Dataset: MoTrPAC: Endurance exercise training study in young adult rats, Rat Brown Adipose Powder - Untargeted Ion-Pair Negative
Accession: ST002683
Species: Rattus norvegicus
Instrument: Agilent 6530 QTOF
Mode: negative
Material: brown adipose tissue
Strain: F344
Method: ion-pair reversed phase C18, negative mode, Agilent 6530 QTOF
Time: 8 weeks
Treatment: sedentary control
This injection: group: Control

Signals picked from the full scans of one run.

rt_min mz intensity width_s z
10.26 146.966 2.0e4 32 -
10.29 422.088 1.6e4 6 1
10.39 289.068 1.8e4 6 1
10.42 303.084 1.5e4 6 1
10.52 462.067 7.7e4 6 1
10.52 484.049 3.2e4 5 1
10.56 408.130 2.7e5 6 1
10.56 345.134 1.3e5 6 1
10.56 691.276 1.2e5 5 1
10.56 61.989 4.1e4 7 -
10.56 445.060 3.4e4 6 1
10.56 430.112 2.4e4 6 1
10.61 505.988 4.0e4 25 -
10.64 601.009 8.4e4 6 1
10.64 1181.042 2.9e4 5 1
10.64 622.991 2.5e4 6 1
10.64 707.969 1.6e4 6 1
10.64 685.988 1.5e4 6 -
10.66 579.028 6.1e5 6 1
10.66 1159.059 2.1e4 5 1
10.69 686.141 7.2e4 7 1
10.72 806.132 3.2e4 5 1
10.72 1013.191 1.6e4 5 1
10.74 784.150 2.6e5 5 1
10.74 991.209 5.7e4 5 1
10.82 482.977 9.1e4 7 1
10.82 638.052 2.2e4 5 1
10.82 504.960 1.7e4 6 -
10.84 983.023 1.7e4 7 -
10.87 755.099 3.6e4 5 1
10.96 505.990 1.1e6 8 1
10.96 1012.985 2.8e5 7 1
10.96 1034.966 7.3e4 10 1
10.96 1050.934 3.2e4 7 1
10.96 603.957 2.4e4 7 1
10.97 652.047 8.7e4 7 1
10.97 1159.041 2.1e4 6 1
11.01 835.041 2.5e4 6 1
11.02 527.971 7.5e4 13 1
11.02 1065.896 4.3e4 9 1
